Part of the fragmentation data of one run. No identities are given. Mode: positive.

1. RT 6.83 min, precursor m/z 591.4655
589.4270;100 | 412.3634;9 | 411.3610;25 | 317.1717;3

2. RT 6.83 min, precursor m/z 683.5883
681.4411;60 | 680.4569;30 | 679.4821;30 | 664.4228;24
541.3716;32 | 497.3600;21 | 465.3153;24 | 429.2756;22
426.2502;25 | 387.2023;25 | 384.1902;79 | 374.1903;21
354.2679;27 | 353.2647;100 | 351.1967;29 | 326.2661;29
325.1974;27 | 324.1718;29 | 321.2397;41 | 319.2356;29
319.2107;22 | 313.2845;23 | 287.2195;24 | 258.1873;21
233.0726;24 | 179.1325;21 | 147.1144;26 | 107.9902;21

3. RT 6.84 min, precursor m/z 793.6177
791.8495;36 | 791.5210;76 | 791.4772;33 | 790.5049;31
789.4555;30 | 526.5128;30 | 471.2271;46 | 465.3305;34
457.3114;36 | 451.2547;35 | 449.3179;34 | 437.3156;67
435.3054;49 | 435.1627;31 | 434.1504;54 | 433.1530;100
431.2651;36 | 429.2576;83 | 367.2099;35 | 319.2249;44
279.2214;30 | 247.1812;34 | 246.1100;30 | 190.0655;30
189.0162;31 | 184.0730;44 | 129.9859;31 | 121.0971;48

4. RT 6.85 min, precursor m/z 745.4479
743.5140;2 | 743.4622;3 | 417.2342;3 | 403.2107;2
402.2045;3 | 387.2046;3 | 386.2003;5 | 385.1959;32
384.1943;100 | 273.0723;4 | 272.0679;17

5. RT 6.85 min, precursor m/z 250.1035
233.0813;9 | 232.0755;40 | 220.0790;11 | 206.0983;9
205.0873;32 | 204.0813;72 | 203.0724;100 | 202.0634;22
201.0558;8 | 195.0795;7 | 179.0838;14 | 179.0571;9
178.9134;7 | 178.0781;40 | 177.0672;47 | 176.0610;80
175.0502;6 | 163.0035;7 | 153.0694;9 | 152.0577;9
151.0545;25 | 150.0470;10 | 143.0754;8 | 135.9219;8
130.9056;7 | 105.0359;6 | 76.0926;6 | 74.0594;7

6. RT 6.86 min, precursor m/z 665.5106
663.4335;55 | 661.4159;19 | 601.3969;18 | 589.3250;16
481.3699;17 | 429.2631;17 | 385.1990;46 | 384.1921;100
365.3105;16 | 363.1814;18 | 349.9344;17 | 317.1720;16
307.1847;16 | 307.1580;19 | 304.2613;37 | 301.1438;24
299.9723;17 | 265.1089;16 | 226.1572;18 | 226.1214;15
219.1105;16 | 197.1123;16 | 186.1369;18 | 183.1121;16
178.0931;18 | 163.1076;16 | 131.0854;15 | 129.9894;18

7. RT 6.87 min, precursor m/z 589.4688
587.7042;25 | 587.4032;95 | 587.3710;38 | 559.1352;23
555.8626;35 | 418.2884;25 | 411.3642;67 | 406.9622;26
400.3262;24 | 376.2115;30 | 349.2504;23 | 318.2059;26
317.1697;100 | 304.2628;25 | 291.1693;25 | 261.1431;37
239.1829;29 | 190.0929;24 | 189.0525;24 | 181.0459;25
165.0895;25 | 156.0964;26 | 150.0980;22 | 145.1020;30
133.1013;23 | 123.0844;24 | 110.0602;30 | 91.0594;25

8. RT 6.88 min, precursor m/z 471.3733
469.3308;100 | 468.3727;16 | 453.3289;28 | 434.2298;17
414.3126;17 | 413.3146;33 | 371.2484;17 | 302.1495;19
269.2666;16 | 232.2142;17 | 204.1765;17 | 203.9947;20
195.1128;18 | 191.1713;16 | 174.1375;18 | 169.0477;18
168.0950;17 | 161.1302;33 | 147.1178;72 | 144.0905;18
131.0832;18 | 119.0877;17 | 111.0870;25 | 110.1082;21
108.1121;19 | 107.1281;16 | 97.0997;16 | 96.0873;17

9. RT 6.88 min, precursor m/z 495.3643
493.3531;35 | 493.3121;20 | 493.2441;25 | 455.2808;17
429.2797;16 | 419.3343;17 | 416.3223;24 | 414.3288;54
413.3224;100 | 412.9290;17 | 411.2798;16 | 379.2579;17
326.2700;16 | 324.8703;17 | 311.2654;16 | 299.2598;27
269.2046;17 | 249.1924;17 | 242.1411;24 | 239.0178;16
217.1223;16 | 209.1305;18 | 206.7647;18 | 205.1466;17
195.1073;17 | 119.0835;21 | 107.0848;16 | 106.0645;19

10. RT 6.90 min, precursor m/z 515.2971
513.3517;100 | 512.3677;22 | 443.3145;16 | 435.3127;21
397.2683;52 | 396.3081;35 | 395.3102;19 | 391.2799;18
375.3009;16 | 371.2531;19 | 358.1587;16 | 357.2319;17
347.2124;23 | 346.2522;16 | 322.2377;22 | 277.1692;29
264.1241;17 | 234.0785;16 | 223.1466;17 | 208.1424;19
191.0963;25 | 177.0914;18 | 142.9367;68 | 139.0749;16
111.0828;15 | 109.0591;15 | 107.0065;16 | 105.0267;16

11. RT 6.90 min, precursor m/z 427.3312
425.2869;100 | 425.2351;5 | 391.3178;4 | 386.1699;5
381.3433;4 | 365.2041;4 | 360.1447;4 | 302.1404;8
301.1432;6 | 273.2623;5 | 251.1929;4 | 240.1598;5
237.0053;5 | 225.0880;4 | 223.0311;5 | 212.1001;6
205.0868;5 | 203.1397;5 | 199.1561;4 | 189.0181;5
184.9816;5 | 184.1279;5 | 178.0217;4 | 177.1075;4
173.1418;6 | 161.1352;5 | 145.1044;4 | 121.0599;5

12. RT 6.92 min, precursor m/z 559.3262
557.3743;63 | 497.3700;34 | 495.9856;19 | 479.3238;38
440.3407;36 | 439.3379;100 | 377.3150;27 | 281.1416;21
267.2015;19 | 261.1490;33 | 245.1249;20 | 241.1127;19
235.1377;23 | 213.1176;19 | 199.0861;21 | 195.0666;23
185.0517;22 | 179.0391;24 | 172.9899;19 | 155.0916;19
151.0348;29 | 143.0824;19 | 142.9377;55 | 138.0140;18
119.0834;32 | 109.1026;35 | 94.0398;20 | 93.0685;20

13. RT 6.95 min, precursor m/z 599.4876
597.4139;75 | 596.3967;48 | 582.4464;33 | 531.3555;34
514.9681;38 | 509.3517;31 | 483.3643;100 | 457.2858;32
435.2909;31 | 429.1969;34 | 422.8801;31 | 366.2915;31
349.2166;34 | 339.1087;40 | 319.2388;32 | 241.1097;32
233.2303;38 | 232.9783;31 | 211.0528;31 | 204.0741;34
189.1180;31 | 185.0977;37 | 161.1275;32 | 155.0768;34
142.9397;54 | 122.0222;35 | 121.0645;32 | 113.0637;35

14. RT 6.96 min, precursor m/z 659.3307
657.4327;100 | 656.4531;40 | 655.4399;36 | 637.3127;40
636.7656;52 | 626.3859;40 | 582.3990;36 | 545.3964;37
471.3228;42 | 415.3127;36 | 404.2429;50 | 397.2028;38
348.7452;36 | 329.2470;37 | 305.1763;41 | 233.1576;45
219.0724;37 | 176.0717;39 | 172.1072;39 | 163.1077;40
160.0919;41 | 153.1243;42 | 150.9983;42 | 149.1323;35
133.9837;43 | 124.0849;37 | 109.0991;72 | 107.0869;50

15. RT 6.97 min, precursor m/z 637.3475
635.3939;12 | 634.5196;9 | 634.4505;11 | 582.2468;26
581.2394;59 | 527.1901;12 | 526.1863;10 | 525.3453;8
525.1787;23 | 469.1222;11 | 427.3578;7 | 393.0865;54
347.6654;7 | 341.2290;7 | 338.0200;7 | 337.0220;100
251.1677;7 | 227.0458;13 | 221.0370;7 | 209.1305;14
179.9158;7 | 179.1059;15 | 175.0153;22 | 163.0157;16
151.1107;7 | 147.1180;31 | 109.1054;7 | 98.9831;7

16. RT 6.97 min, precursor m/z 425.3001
423.3082;100 | 422.2837;63 | 411.0926;61 | 398.2639;78
387.3197;65 | 385.2834;58 | 359.2132;85 | 319.2213;82
317.2455;75 | 297.2715;63 | 281.2853;58 | 281.1686;75
255.1575;82 | 246.1880;72 | 229.1517;74 | 215.1811;61
214.0275;78 | 194.7936;71 | 185.0952;86 | 173.1418;68
159.1347;74 | 156.1759;55 | 155.1116;58 | 145.0989;71
126.0619;71 | 107.0910;86 | 105.0737;82 | 101.0623;88

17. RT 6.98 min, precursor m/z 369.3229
367.3009;67 | 353.2081;76 | 352.1363;76 | 340.1941;84
329.8859;85 | 313.8788;80 | 313.2837;75 | 310.0469;65
299.1993;84 | 284.1071;80 | 282.9486;89 | 270.9987;75
245.1936;100 | 231.0308;67 | 227.0103;76 | 219.2077;93
218.9457;73 | 201.1643;64 | 201.0515;87 | 173.1313;76
172.1149;91 | 162.0857;75 | 160.1195;93 | 159.1145;80
145.0996;87 | 143.0873;95 | 133.1012;95 | 126.9767;64

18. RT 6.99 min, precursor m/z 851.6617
849.5441;100 | 848.5798;81 | 848.4973;73 | 847.5626;77
847.5223;85 | 791.5303;59 | 762.3483;59 | 723.3927;73
555.3328;75 | 536.3732;62 | 517.2860;64 | 471.3399;65
463.3055;70 | 429.3043;63 | 399.2605;59 | 390.1777;75
331.2381;59 | 325.2660;70 | 324.9814;81 | 307.1539;86
279.1548;60 | 270.2758;62 | 187.1189;64 | 184.0721;91
177.0863;70 | 125.0938;85 | 125.0658;60 | 97.0703;63

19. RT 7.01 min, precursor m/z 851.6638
849.5478;71 | 849.4525;42 | 847.5666;53 | 834.0806;40
818.5381;42 | 781.4386;44 | 649.3566;48 | 641.4103;62
553.3400;51 | 515.3907;54 | 509.3477;43 | 506.3427;42
414.3362;39 | 399.2400;39 | 385.1776;39 | 351.2097;39
342.7474;41 | 333.2133;39 | 283.2830;39 | 238.1392;45
235.1841;48 | 231.1486;40 | 211.0962;39 | 184.0751;100
143.0919;76 | 141.1339;42 | 123.0855;39 | 99.0492;45

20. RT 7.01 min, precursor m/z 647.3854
644.4399;28 | 643.0630;20 | 574.2024;22 | 567.3799;25
530.3500;22 | 528.3967;41 | 527.3960;100 | 508.8941;21
479.3560;20 | 440.3463;19 | 396.3372;19 | 359.2253;20
353.2341;20 | 339.2518;21 | 335.2151;20 | 329.2034;21
305.1704;20 | 281.1299;28 | 261.1125;19 | 235.1292;34
216.1797;19 | 195.0616;38 | 181.0511;22 | 175.0728;20
163.0745;21 | 137.1323;20 | 129.0714;21 | 114.9363;21

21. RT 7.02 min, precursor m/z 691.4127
689.4518;36 | 688.4257;42 | 687.4731;27 | 670.5153;14
657.4183;14 | 648.4448;19 | 629.4193;21 | 588.4113;17
582.3840;13 | 572.4244;21 | 571.4175;100 | 521.3394;14
457.3244;22 | 421.2378;13 | 417.2322;16 | 416.1962;16
389.2336;14 | 365.1924;13 | 365.1300;23 | 320.1170;22
319.2210;16 | 285.1289;18 | 259.1465;13 | 239.0879;19
229.1183;14 | 202.1187;13 | 165.1295;16 | 142.0520;13

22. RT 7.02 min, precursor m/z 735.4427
733.4666;45 | 731.5042;32 | 731.4642;28 | 648.4042;24
636.4890;24 | 617.4386;27 | 616.4524;70 | 615.4382;100
557.4559;24 | 556.4697;36 | 556.4607;34 | 528.3939;25
527.4298;24 | 409.2993;28 | 392.3031;24 | 391.2772;31
291.1996;24 | 283.1157;29 | 257.0890;25 | 229.1424;24
195.0624;34 | 189.0852;24 | 172.1030;35 | 142.9402;46
139.0368;25 | 127.1156;24 | 125.0591;24 | 108.0789;27

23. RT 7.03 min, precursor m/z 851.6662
849.5309;100 | 849.3849;52 | 848.9981;54 | 737.4974;66
672.9271;55 | 622.8912;52 | 571.5460;56 | 565.3115;58
515.3718;74 | 505.3545;62 | 465.3221;52 | 445.2606;77
429.2957;54 | 367.2435;51 | 361.1621;52 | 335.2169;51
335.1787;67 | 334.2849;51 | 295.0979;54 | 271.0869;66
261.0643;67 | 255.2430;54 | 245.2059;52 | 184.0732;68
179.1429;59 | 153.0528;57 | 131.0967;51 | 129.0533;52

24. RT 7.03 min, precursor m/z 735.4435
733.4891;32 | 733.4377;18 | 732.5182;32 | 731.5662;15
672.4276;26 | 665.4667;28 | 650.0306;15 | 643.4109;15
616.4482;44 | 615.4460;100 | 556.4730;32 | 545.3400;13
479.3820;13 | 477.2336;15 | 465.2890;16 | 435.2426;20
425.3391;16 | 422.2178;14 | 407.2386;18 | 353.0845;16
345.2368;13 | 283.1135;16 | 275.1653;13 | 239.0898;14
227.1218;13 | 193.0515;13 | 161.0543;13 | 94.0610;13

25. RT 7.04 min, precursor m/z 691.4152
689.4462;100 | 687.4783;17 | 687.4276;16 | 663.2180;18
651.4357;18 | 650.9282;16 | 629.4047;18 | 573.4152;17
572.4232;47 | 571.4151;94 | 515.7580;16 | 435.2285;20
432.0276;17 | 411.2271;15 | 388.8349;16 | 366.1349;22
365.1396;19 | 287.1530;17 | 283.1142;26 | 275.1587;15
259.1144;19 | 239.0855;24 | 235.2084;19 | 223.1021;17
217.1732;15 | 203.0271;16 | 149.1273;20 | 131.0125;15

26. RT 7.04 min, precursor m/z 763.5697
761.4911;100 | 717.5109;98 | 697.4612;82 | 695.4279;59
692.3661;88 | 679.4996;84 | 659.4743;81 | 603.3996;65
601.4501;64 | 589.3486;60 | 573.7159;61 | 437.1764;63
431.2550;64 | 421.2872;59 | 409.3360;59 | 355.1239;66
310.1809;63 | 306.1931;74 | 283.2160;67 | 283.1156;65
241.0788;60 | 198.1352;59 | 184.0683;65 | 150.0540;63
141.0818;60 | 107.0868;58 | 105.0653;59 | 72.0318;63

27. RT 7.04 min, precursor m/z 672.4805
670.4732;73 | 670.4319;59 | 670.3946;33 | 669.4617;79
669.4222;100 | 659.8882;25 | 641.4415;36 | 589.4221;37
428.3362;27 | 401.8989;24 | 399.2482;38 | 369.2010;28
348.2696;47 | 347.2599;50 | 325.2087;24 | 319.0753;25
317.1723;32 | 275.7066;27 | 236.9898;28 | 229.1665;27
221.1490;24 | 211.1491;25 | 192.0002;29 | 171.0944;54
165.0535;27 | 161.0997;24 | 153.0577;25 | 109.0993;25

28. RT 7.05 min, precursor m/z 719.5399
717.5661;45 | 717.4894;100 | 717.4542;58 | 716.3337;38
549.3521;49 | 505.3414;45 | 463.2521;97 | 419.2378;39
365.1265;46 | 359.2506;35 | 336.2403;39 | 325.1426;34
312.1969;35 | 309.1196;35 | 267.1788;35 | 250.1506;34
203.1066;35 | 191.1113;34 | 184.8868;35 | 181.0912;34
179.1483;35 | 175.0807;37 | 170.8415;38 | 154.0459;34
137.0904;34 | 135.0769;35 | 127.1156;35 | 107.0827;41

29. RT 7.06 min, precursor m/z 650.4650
648.9081;27 | 648.4410;74 | 648.3511;53 | 647.9436;26
647.7672;34 | 647.4462;100 | 647.3949;33 | 647.3808;36
647.3330;87 | 634.3987;25 | 607.3912;29 | 513.3719;28
509.3428;33 | 433.2976;29 | 427.2218;25 | 401.1937;26
379.1599;40 | 351.2151;36 | 349.2390;26 | 347.2536;36
315.2683;27 | 315.1271;26 | 283.2635;28 | 237.2318;25
177.1048;28 | 153.1144;25 | 115.9491;25 | 95.0472;26

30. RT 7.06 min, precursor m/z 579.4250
577.4102;97 | 577.3762;85 | 576.3686;72 | 517.3265;50
433.3349;39 | 390.2797;43 | 349.2724;36 | 323.2449;43
323.1500;100 | 321.2352;45 | 321.1342;37 | 314.2170;39
313.2710;41 | 313.2061;47 | 301.2927;45 | 279.2078;38
267.1186;38 | 263.2552;43 | 248.1324;39 | 243.1272;35
188.1102;38 | 184.0954;42 | 181.1688;42 | 147.0848;43
137.0928;35 | 121.0999;61 | 115.9020;35 | 83.9638;39

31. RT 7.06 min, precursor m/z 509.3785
507.3304;100 | 495.3217;28 | 474.3579;41 | 471.3440;44
467.2730;27 | 461.3427;28 | 407.2508;27 | 325.2000;28
321.2371;28 | 317.2048;29 | 299.2545;49 | 267.1197;39
263.1179;30 | 252.2686;29 | 211.0931;56 | 207.9816;34
193.1207;32 | 189.1289;34 | 185.1516;34 | 171.1015;32
164.1071;27 | 151.0715;28 | 147.1114;28 | 134.0596;35
119.0878;35 | 109.0673;26 | 107.1033;31 | 104.0974;29

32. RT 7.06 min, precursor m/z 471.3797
464.1917;49 | 448.3695;53 | 438.2832;61 | 423.3383;58
347.2545;54 | 333.2024;52 | 327.7006;49 | 311.2490;66
283.1726;72 | 265.1997;49 | 254.1862;49 | 250.8777;47
243.1396;55 | 239.9963;51 | 230.1033;58 | 225.0341;58
217.1456;61 | 211.0933;48 | 201.1505;55 | 188.1566;72
178.1675;52 | 149.1298;61 | 144.0689;53 | 125.0658;62
123.1098;49 | 119.0791;46 | 105.0694;100 | 85.8899;66

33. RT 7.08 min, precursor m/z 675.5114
673.4418;100 | 672.4335;99 | 671.4243;39 | 642.4429;60
641.4509;44 | 577.3517;40 | 559.3609;38 | 558.6933;42
541.3773;39 | 521.3964;38 | 456.1383;42 | 420.2238;53
419.2280;66 | 404.2188;39 | 365.1260;55 | 349.2012;54
333.1591;47 | 322.2412;59 | 304.2097;39 | 293.1066;38
287.2060;45 | 267.1693;38 | 263.1185;42 | 233.1485;40
231.1944;39 | 211.0877;65 | 173.1313;52 | 107.0828;40

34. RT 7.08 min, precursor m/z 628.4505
626.4844;59 | 626.4240;84 | 625.7986;61 | 625.4329;100
608.4448;52 | 515.3509;48 | 512.3365;46 | 505.3408;90
503.3337;64 | 486.2996;47 | 389.2546;49 | 376.2346;61
373.2271;54 | 359.2885;50 | 347.2549;57 | 333.1959;52
332.2160;47 | 331.2780;48 | 331.1924;52 | 322.7376;50
301.2077;69 | 244.1783;51 | 200.1278;53 | 195.9247;48
186.1219;73 | 173.1323;47 | 149.1347;48 | 149.1032;47

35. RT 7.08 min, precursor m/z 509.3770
507.3543;73 | 507.3423;84 | 480.4150;62 | 469.3131;61
374.2431;71 | 371.2561;84 | 323.1986;56 | 321.3102;65
311.1985;61 | 281.3086;70 | 275.1194;59 | 273.1834;59
272.1261;60 | 267.1190;100 | 263.2541;56 | 251.1362;56
239.0947;59 | 213.0859;70 | 211.2032;56 | 211.0892;73
173.0973;70 | 162.1465;59 | 161.1315;62 | 155.0101;66
121.0969;61 | 121.0643;60 | 102.0322;56 | 95.0899;66

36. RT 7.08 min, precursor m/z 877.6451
875.6024;56 | 875.5086;88 | 874.5704;100 | 873.5385;68
814.5781;65 | 808.5675;57 | 751.3196;58 | 643.9413;72
616.4517;50 | 595.3384;61 | 585.3540;59 | 545.3204;51
531.3560;57 | 505.3970;52 | 478.2946;48 | 429.2591;56
399.2566;54 | 391.2379;48 | 378.2253;51 | 323.1971;51
306.9420;52 | 301.1479;50 | 289.0523;56 | 283.0177;81
216.1915;47 | 207.0737;49 | 161.1001;51 | 149.1303;52

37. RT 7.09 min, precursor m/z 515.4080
513.3443;100 | 499.3709;15 | 497.3619;17 | 473.1853;13
431.2761;15 | 415.2828;14 | 377.2259;25 | 361.2355;16
335.1851;20 | 325.2729;19 | 319.1870;14 | 277.1797;31
275.1127;13 | 271.1756;13 | 257.2455;13 | 221.1099;12
217.0842;13 | 215.1110;18 | 213.1323;13 | 211.2177;14
193.1218;22 | 191.1033;23 | 172.8671;12 | 163.1042;14
157.1591;13 | 155.1042;12 | 154.9606;12 | 133.0967;12

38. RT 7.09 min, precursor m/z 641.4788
639.9119;32 | 639.4186;100 | 638.4448;16 | 637.4595;15
623.4180;17 | 607.3950;15 | 606.8974;49 | 606.3933;68
603.4582;12 | 586.4659;12 | 565.3972;14 | 504.3004;14
480.2668;13 | 457.8983;13 | 451.2546;12 | 438.3506;17
437.3441;14 | 423.3672;15 | 365.1385;24 | 361.2323;17
317.1692;19 | 313.2734;14 | 251.1929;13 | 217.0432;14
185.1333;12 | 126.0999;14 | 107.0828;13 | 105.0756;13

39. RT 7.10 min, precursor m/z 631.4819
629.4189;68 | 628.9086;44 | 628.5703;17 | 628.4114;100
628.1785;20 | 621.4086;18 | 615.4761;17 | 610.6736;17
589.3997;22 | 565.3638;17 | 563.3867;21 | 523.0685;19
505.3324;25 | 448.2875;33 | 447.2869;28 | 429.2960;18
377.2032;22 | 376.1982;25 | 375.1986;21 | 373.2357;16
333.1703;29 | 331.2145;24 | 310.3201;18 | 286.2596;18
261.1223;18 | 213.1410;17 | 133.1004;21 | 114.9342;17

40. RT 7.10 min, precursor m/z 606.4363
604.4397;53 | 604.3845;54 | 603.4375;100 | 603.4019;84
588.3694;17 | 587.4437;21 | 582.3603;23 | 569.4138;16
532.8604;17 | 528.8284;16 | 427.3452;15 | 421.7891;16
415.2111;19 | 414.2554;16 | 407.1947;18 | 379.1794;15
354.3414;15 | 353.2024;19 | 323.1460;20 | 318.1810;18
294.0435;20 | 283.2654;33 | 267.1199;24 | 221.1137;17
207.1537;15 | 149.1347;18 | 131.0923;16 | 50.9494;17

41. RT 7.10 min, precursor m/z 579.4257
577.3958;90 | 577.3799;93 | 576.3813;71 | 512.9532;56
481.3654;46 | 470.9384;45 | 440.3173;48 | 433.3173;45
429.3042;43 | 405.3549;50 | 313.2219;46 | 301.2121;100
301.1685;50 | 291.0334;44 | 289.1469;56 | 269.1523;48
261.1689;45 | 259.0826;43 | 243.1458;50 | 215.1547;43
187.1542;49 | 165.0715;49 | 159.1246;43 | 154.1941;47
131.0877;43 | 117.0696;42 | 115.0558;41 | 109.1006;52

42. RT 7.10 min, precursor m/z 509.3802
507.3548;20 | 490.3422;18 | 472.3463;18 | 469.3603;19
467.3634;21 | 455.3783;18 | 381.1878;17 | 363.2836;18
359.2055;22 | 357.2431;18 | 321.2531;32 | 319.1785;18
313.2804;22 | 275.1292;39 | 261.2541;24 | 257.2518;23
240.2306;17 | 236.0663;19 | 217.2043;19 | 200.9077;18
198.0850;19 | 197.0776;100 | 195.0655;19 | 178.9701;22
177.0836;19 | 152.0582;21 | 148.0657;18 | 66.9631;18

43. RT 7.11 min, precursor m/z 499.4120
497.3549;59 | 439.3563;18 | 429.2878;13 | 382.2755;14
381.2672;13 | 379.3305;20 | 335.2175;15 | 309.2513;17
203.1802;30 | 201.1630;16 | 191.1761;19 | 190.1663;16
189.1639;100 | 187.1472;18 | 176.1522;15 | 175.1480;63
174.1333;20 | 173.1277;21 | 163.1443;36 | 161.1334;15
159.0819;14 | 149.1368;18 | 147.1162;20 | 133.1030;17
119.0863;25 | 109.1016;23 | 107.0866;29 | 105.0695;17

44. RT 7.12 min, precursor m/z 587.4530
585.8933;17 | 585.3804;76 | 584.8859;39 | 584.3798;100
575.6753;9 | 428.2910;8 | 333.1830;8 | 331.1772;25
317.1833;9 | 302.1769;9 | 301.1718;9 | 275.1621;9
273.1897;9 | 261.1468;13 | 256.1843;12 | 251.1233;8
229.1123;10 | 221.1136;10 | 214.1291;9 | 186.1218;9
185.1410;10 | 173.0788;10 | 171.0677;13 | 169.0982;8
161.1351;8 | 160.9736;11 | 143.0016;8 | 107.0806;8

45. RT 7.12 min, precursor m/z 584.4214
582.4067;65 | 581.4059;100 | 581.3618;44 | 580.8589;34
547.3945;30 | 530.3566;23 | 515.3985;23 | 409.2838;24
374.3774;24 | 331.1738;27 | 322.2053;23 | 307.2344;23
289.1434;26 | 283.2604;55 | 283.1445;44 | 273.1404;23
269.0380;25 | 263.2332;23 | 261.1453;23 | 254.9604;26
220.8801;23 | 203.0903;23 | 183.9146;23 | 151.0764;27
136.0702;24 | 130.1626;26 | 128.0737;27 | 125.0613;24

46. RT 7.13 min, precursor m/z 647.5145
644.4482;73 | 534.6058;59 | 529.3496;61 | 513.0475;59
475.3025;62 | 449.1951;68 | 411.2897;63 | 389.3020;63
374.3043;63 | 367.1995;61 | 351.2076;87 | 345.1983;77
336.0980;58 | 330.2289;58 | 319.1810;65 | 277.2285;61
259.1369;71 | 255.1033;61 | 237.1613;65 | 234.1118;100
211.0615;70 | 209.0699;59 | 191.0865;70 | 190.1613;63
184.8921;57 | 162.1008;61 | 135.1346;59 | 120.9963;61

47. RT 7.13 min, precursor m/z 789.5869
787.9588;31 | 787.5278;47 | 787.0485;51 | 786.5635;54
786.0567;93 | 785.5648;32 | 785.4906;41 | 784.8658;30
598.4108;32 | 578.0347;30 | 517.3038;31 | 507.2785;55
491.4170;28 | 467.3417;27 | 420.3105;29 | 377.2017;32
373.2893;30 | 365.1430;31 | 347.2721;27 | 289.1129;27
283.0153;27 | 279.1731;49 | 191.1800;31 | 184.0714;100
172.0913;28 | 149.0618;29 | 141.0488;28 | 127.0439;34

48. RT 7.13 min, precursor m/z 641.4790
639.4503;100 | 638.4644;39 | 638.3851;24 | 625.4636;22
623.4101;20 | 615.3802;17 | 606.8969;28 | 469.2997;16
417.2763;15 | 399.2761;17 | 397.3315;16 | 393.1961;21
377.2726;15 | 359.2166;15 | 347.2264;38 | 346.2205;20
333.2241;15 | 317.1716;25 | 307.1562;16 | 273.1799;16
231.2060;18 | 227.1448;21 | 203.1421;27 | 197.0926;16
186.1272;16 | 173.1312;17 | 111.0785;24 | 53.9358;17

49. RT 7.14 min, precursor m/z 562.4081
560.4199;58 | 560.1475;7 | 560.1161;9 | 559.4180;100
545.4118;7 | 535.3506;7 | 524.3331;7 | 493.3494;7
470.8603;7 | 421.2375;7 | 416.2365;6 | 392.2068;7
366.6758;8 | 359.2245;12 | 349.2657;9 | 347.2591;8
284.1571;7 | 283.2828;9 | 265.2481;7 | 261.1483;21
260.0210;6 | 255.2048;7 | 233.1145;10 | 215.1428;9
207.1298;10 | 180.0970;8 | 173.1023;6 | 91.8656;7

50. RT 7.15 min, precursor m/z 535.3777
533.3601;73 | 532.3724;47 | 532.3361;56 | 510.3483;52
479.3514;53 | 476.3274;54 | 465.2911;60 | 394.3205;47
363.2112;46 | 326.2692;46 | 311.1996;41 | 284.0431;41
281.1315;48 | 253.2074;51 | 250.0718;44 | 249.1072;100
233.1299;59 | 226.9531;47 | 225.1145;41 | 215.1778;40
207.0934;42 | 187.1431;41 | 179.0683;40 | 177.0914;46
173.1378;47 | 159.0843;42 | 139.1094;44 | 121.1035;41

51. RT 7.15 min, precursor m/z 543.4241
541.5663;31 | 541.4525;29 | 541.3600;70 | 540.8593;100
540.4205;26 | 540.3481;84 | 524.3787;27 | 455.3439;27
439.2577;27 | 436.3658;27 | 432.4574;30 | 430.4500;27
333.2162;26 | 308.3542;28 | 303.2059;34 | 278.2150;29
219.1397;28 | 212.1432;28 | 205.0125;26 | 195.1014;29
184.9001;30 | 173.0945;30 | 150.0856;29 | 149.1175;31
131.0033;29 | 111.0491;28 | 99.1066;25 | 95.0491;28

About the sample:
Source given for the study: LapTop
MS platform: maXis
Study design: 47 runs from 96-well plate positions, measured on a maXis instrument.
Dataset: LapTop v2
